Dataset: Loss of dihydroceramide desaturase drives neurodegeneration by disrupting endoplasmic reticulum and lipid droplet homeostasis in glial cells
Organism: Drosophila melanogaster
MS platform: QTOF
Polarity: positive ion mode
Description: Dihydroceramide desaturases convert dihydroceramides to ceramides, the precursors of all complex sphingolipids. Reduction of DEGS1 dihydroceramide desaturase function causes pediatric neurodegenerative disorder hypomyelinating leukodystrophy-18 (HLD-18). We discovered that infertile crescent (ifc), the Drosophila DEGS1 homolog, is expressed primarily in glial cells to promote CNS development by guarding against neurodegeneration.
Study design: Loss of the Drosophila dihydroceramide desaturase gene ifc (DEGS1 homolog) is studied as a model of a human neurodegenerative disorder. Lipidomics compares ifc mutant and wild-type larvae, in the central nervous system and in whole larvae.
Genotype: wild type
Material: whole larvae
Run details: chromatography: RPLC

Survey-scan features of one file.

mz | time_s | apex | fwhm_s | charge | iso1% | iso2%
142.115 | 124 | 1.7e3 | 2 | - | - | -
369.169 | 124 | 1.6e3 | 4 | 1 | 39 | -
811.307 | 124 | 1.4e3 | 3 | - | - | -
79.052 | 124 | 1.4e3 | 5 | - | - | -
77.037 | 124 | 4.0e3 | 5 | - | - | -
568.253 | 124 | 1.4e3 | 4 | 1 | 44 | -
380.213 | 125 | 2.9e3 | 4 | - | - | -
279.092 | 125 | 6.5e3 | 4 | - | - | -
1118.357 | 125 | 1.9e3 | 18 | - | - | -
366.198 | 125 | 1.4e3 | 5 | - | - | -
630.399 | 126 | 3.9e3 | 3 | 1 | 47 | -
1117.958 | 126 | 1.7e3 | 15 | - | - | -
498.363 | 127 | 4.7e3 | 5 | 1 | 33 | -
1162.310 | 127 | 1.8e3 | 3 | - | - | -
158.091 | 127 | 1.6e3 | 11 | - | - | -
426.306 | 128 | 2.5e3 | 4 | - | - | -
196.205 | 128 | 2.0e3 | 4 | - | - | -
1118.158 | 128 | 1.7e3 | 21 | - | - | -
500.379 | 128 | 7.6e3 | 5 | 1 | 24 | 9
374.290 | 128 | 3.4e3 | 5 | 1 | 23 | -
235.190 | 129 | 2.6e3 | 3 | - | - | -
111.089 | 129 | 2.0e3 | 23 | - | - | -
502.317 | 129 | 1.5e3 | 4 | - | - | -
456.835 | 129 | 1.4e3 | 44 | - | - | -
415.212 | 129 | 3.5e3 | 4 | 1 | 36 | -
516.332 | 129 | 2.3e3 | 5 | 1 | 37 | -
453.167 | 129 | 1.9e3 | 4 | 1 | 28 | -
418.244 | 129 | 1.5e3 | 4 | - | - | -
229.145 | 130 | 1.7e3 | 4 | - | - | -
327.121 | 130 | 1.7e3 | 4 | - | - | -
306.192 | 130 | 2.2e3 | 5 | 1 | 33 | -
1016.599 | 130 | 1.7e3 | 29 | - | - | -
398.312 | 131 | 3.0e3 | 5 | 1 | 33 | -
380.255 | 131 | 2.5e3 | 4 | - | - | -
291.217 | 131 | 3.1e3 | 4 | 1 | 33 | -
225.112 | 131 | 2.0e3 | 3 | - | - | -
308.243 | 132 | 1.8e3 | 5 | - | - | -
434.853 | 132 | 1.7e3 | 44 | - | - | -
314.160 | 132 | 1.6e3 | 4 | - | - | -
113.081 | 132 | 1.4e3 | 7 | - | - | -
498.804 | 132 | 1.9e3 | 5 | 2 | 62 | -
357.286 | 132 | 1.8e3 | 5 | - | - | -
274.274 | 133 | 5.6e3 | 5 | 1 | 21 | -
324.289 | 133 | 1.5e3 | 4 | - | - | -
256.227 | 134 | 3.6e3 | 5 | 1 | 25 | -
227.206 | 134 | 1.7e3 | 16 | - | - | -
458.348 | 135 | 3.2e3 | 4 | 1 | 37 | -
275.186 | 135 | 2.0e3 | 4 | - | - | -
582.246 | 135 | 1.8e3 | 4 | - | - | -
605.237 | 135 | 1.4e3 | 4 | - | - | -
228.268 | 135 | 1.3e3 | 4 | - | - | -
228.232 | 136 | 2.7e3 | 4 | 1 | 23 | -
242.917 | 136 | 2.5e3 | 40 | - | - | -
131.962 | 136 | 1.4e3 | 8 | - | - | -
285.290 | 137 | 4.9e3 | 4 | 1 | 16 | -
356.280 | 137 | 3.4e3 | 5 | - | - | -
246.153 | 138 | 9.7e3 | 5 | 1 | 19 | -
127.073 | 138 | 4.2e3 | 36 | - | - | -
556.405 | 138 | 3.3e3 | 5 | 1 | 33 | -
229.144 | 138 | 2.4e3 | 5 | - | - | -
388.269 | 138 | 5.9e3 | 5 | 1 | 25 | -
558.420 | 138 | 5.0e3 | 6 | 1 | 32 | -
402.285 | 138 | 4.7e3 | 5 | 1 | 33 | -
105.953 | 138 | 4.1e3 | 35 | - | - | -
374.254 | 138 | 2.5e3 | 5 | - | - | -
114.091 | 138 | 2.3e3 | 24 | - | - | -
55.018 | 138 | 2.1e3 | 5 | - | - | -
359.219 | 138 | 1.8e3 | 5 | - | - | -
271.275 | 138 | 1.8e3 | 4 | - | - | -
382.295 | 138 | 1.6e3 | 6 | - | - | -
230.248 | 138 | 1.6e3 | 5 | - | - | -
440.863 | 139 | 1.9e3 | 42 | - | - | -
171.102 | 139 | 1.8e3 | 4 | - | - | -
1016.870 | 139 | 1.5e3 | 24 | - | - | -
484.346 | 139 | 1.5e3 | 5 | 1 | 52 | -
304.176 | 139 | 1.3e3 | 4 | - | - | -
345.203 | 139 | 3.5e3 | 5 | - | - | -
158.154 | 140 | 4.0e3 | 4 | 1 | 16 | -
512.344 | 140 | 3.1e3 | 5 | 1 | 29 | -
1016.507 | 140 | 1.4e3 | 35 | - | - | -
310.258 | 140 | 2.4e3 | 5 | 1 | 28 | -
328.212 | 141 | 9.1e3 | 5 | 1 | 24 | -
293.232 | 141 | 3.6e3 | 5 | 1 | 28 | -
285.206 | 141 | 2.2e3 | 4 | 1 | 26 | -
123.053 | 141 | 2.2e3 | 17 | - | - | -
102.056 | 141 | 1.8e3 | 10 | - | - | -
101.071 | 141 | 1.7e3 | 24 | - | - | -
148.061 | 141 | 1.7e3 | 10 | - | - | -
372.248 | 141 | 1.4e3 | 4 | - | - | -
103.955 | 141 | 7.8e3 | 41 | - | - | -
530.275 | 141 | 3.6e3 | 4 | 1 | 37 | -
437.194 | 141 | 3.5e3 | 5 | 1 | 29 | -
366.169 | 141 | 2.7e3 | 4 | - | - | -
107.085 | 141 | 1.6e3 | 4 | - | - | -
131.053 | 141 | 1.5e3 | 11 | - | - | -
255.157 | 141 | 1.5e3 | 4 | - | - | -
488.301 | 142 | 9.8e3 | 5 | 1 | 32 | -
147.076 | 142 | 8.0e3 | 22 | - | - | -
473.265 | 142 | 8.0e3 | 4 | - | - | -
119.086 | 142 | 5.8e3 | 4 | - | - | -
135.082 | 142 | 3.8e3 | 6 | - | - | -
281.139 | 142 | 3.6e3 | 5 | 1 | 26 | -
456.353 | 142 | 2.8e3 | 6 | 1 | 32 | -
350.195 | 142 | 2.6e3 | 4 | - | - | -
555.318 | 142 | 1.3e3 | 4 | - | - | -
474.280 | 142 | 3.8e3 | 5 | 1 | 37 | -
369.258 | 142 | 1.6e3 | 18 | - | - | -
297.168 | 142 | 1.4e3 | 3 | - | - | -
288.290 | 143 | 4.1e3 | 5 | 1 | 25 | -
258.243 | 144 | 3.2e3 | 4 | 1 | 27 | -
418.880 | 144 | 2.9e3 | 38 | - | - | -
270.316 | 144 | 1.5e3 | 4 | - | - | -
376.260 | 144 | 1.4e3 | 4 | - | - | -
214.253 | 144 | 4.3e3 | 4 | 1 | 19 | -
200.238 | 145 | 4.5e3 | 5 | 1 | 19 | -
383.302 | 145 | 5.2e3 | 4 | 1 | 31 | -
290.269 | 146 | 3.4e3 | 5 | - | - | -
440.277 | 147 | 3.4e3 | 5 | 1 | 30 | -
778.464 | 148 | 2.3e3 | 3 | 1 | 39 | -
727.512 | 148 | 5.1e3 | 3 | 1 | 51 | 18
397.378 | 148 | 1.5e3 | 38 | - | - | -
1016.418 | 148 | 1.3e3 | 16 | - | - | -
194.118 | 149 | 6.7e3 | 4 | - | - | -
249.206 | 149 | 3.5e3 | 5 | - | - | -
272.259 | 149 | 1.8e3 | 5 | - | - | -
118.123 | 149 | 1.4e3 | 10 | - | - | -
195.123 | 149 | 1.7e3 | 7 | - | - | -
1117.853 | 150 | 1.4e3 | 5 | - | - | -
614.447 | 150 | 2.1e3 | 7 | 1 | 36 | -
376.260 | 152 | 7.9e3 | 4 | 1 | 21 | -
288.290 | 152 | 4.7e3 | 6 | 1 | 22 | -
616.462 | 152 | 3.1e3 | 7 | 1 | 34 | -
368.280 | 152 | 6.9e3 | 4 | 1 | 18 | -
428.180 | 152 | 1.9e3 | 15 | - | - | -
214.924 | 152 | 1.3e3 | 51 | - | - | -
422.313 | 153 | 9.0e3 | 6 | 1 | 31 | -
319.257 | 153 | 2.5e3 | 6 | - | - | -
346.249 | 154 | 8.8e3 | 7 | 1 | 28 | -
95.060 | 154 | 5.7e3 | 7 | - | - | -
426.182 | 154 | 3.7e3 | 14 | - | - | -
408.224 | 154 | 3.4e3 | 5 | 1 | 25 | -
584.186 | 154 | 3.2e3 | 6 | - | - | -
760.150 | 154 | 1.9e3 | 5 | - | - | -
82.053 | 154 | 7.5e3 | 6 | - | - | -
749.493 | 154 | 7.4e3 | 3 | - | - | -
562.205 | 154 | 5.0e3 | 5 | 1 | 25 | -
789.434 | 154 | 4.0e3 | 5 | 1 | 56 | 67
81.045 | 154 | 2.9e3 | 7 | - | - | -
111.055 | 154 | 2.3e3 | 5 | - | - | -
93.044 | 155 | 5.0e3 | 7 | - | - | -
465.380 | 155 | 3.7e3 | 5 | 1 | 37 | -
172.170 | 155 | 3.3e3 | 4 | - | - | -
88.039 | 155 | 1.4e3 | 4 | - | - | -
1016.690 | 155 | 1.3e3 | 12 | - | - | -
488.313 | 155 | 7.9e3 | 6 | 1 | 35 | -
387.193 | 155 | 7.3e3 | 5 | 1 | 24 | -
474.296 | 155 | 3.3e3 | 6 | 1 | 45 | -
582.439 | 155 | 2.8e3 | 4 | 1 | 38 | -
270.243 | 156 | 7.2e3 | 5 | 1 | 24 | -
320.308 | 156 | 7.1e3 | 4 | 1 | 23 | -
134.045 | 156 | 4.3e3 | 4 | - | - | -
306.292 | 156 | 3.4e3 | 4 | - | - | -
338.194 | 156 | 2.5e3 | 5 | - | - | -
514.395 | 156 | 1.7e3 | 8 | - | - | -
320.269 | 156 | 1.6e3 | 5 | - | - | -
354.168 | 156 | 1.4e3 | 4 | - | - | -
778.463 | 156 | 6.9e3 | 4 | 1 | 49 | 16
298.194 | 156 | 1.6e3 | 6 | - | - | -
684.446 | 156 | 1.4e3 | 3 | 1 | 56 | -
230.248 | 157 | 7.1e3 | 6 | 1 | 23 | -
368.296 | 157 | 4.9e3 | 4 | - | - | -
432.237 | 157 | 4.0e3 | 5 | 1 | 29 | -
431.231 | 157 | 2.7e3 | 6 | - | - | -
445.247 | 157 | 2.1e3 | 6 | - | - | -
595.288 | 157 | 8.2e3 | 4 | 1 | 41 | 12
577.277 | 157 | 4.4e3 | 5 | 1 | 29 | -
502.317 | 157 | 3.1e3 | 6 | 1 | 39 | -
473.265 | 157 | 2.9e3 | 4 | - | - | -
459.249 | 157 | 2.9e3 | 6 | 1 | 41 | -
415.212 | 158 | 9.9e3 | 8 | 1 | 26 | 8
335.258 | 158 | 9.9e3 | 4 | 1 | 22 | -
617.269 | 158 | 3.3e3 | 4 | - | - | -
119.086 | 158 | 1.9e3 | 9 | - | - | -
530.276 | 158 | 1.6e3 | 5 | 1 | 53 | -
454.171 | 158 | 1.6e3 | 12 | - | - | -
516.332 | 158 | 7.0e3 | 7 | 1 | 36 | -
354.229 | 158 | 4.4e3 | 4 | 1 | 38 | -
453.167 | 159 | 4.2e3 | 14 | - | - | -
311.222 | 160 | 2.1e3 | 6 | - | - | -
260.168 | 160 | 1.4e3 | 6 | - | - | -
437.194 | 161 | 1.7e3 | 15 | - | - | -
469.403 | 161 | 1.5e3 | 4 | 1 | 26 | -
514.360 | 162 | 1.8e3 | 4 | - | - | -
1118.058 | 162 | 1.4e3 | 7 | - | - | -
101.071 | 163 | 1.4e3 | 24 | - | - | -
239.225 | 164 | 9.3e3 | 23 | - | - | -
227.206 | 164 | 1.6e3 | 26 | - | - | -
402.321 | 164 | 1.5e3 | 13 | - | - | -
330.228 | 164 | 2.7e3 | 4 | - | - | -
792.787 | 164 | 1.3e3 | 27 | - | - | -
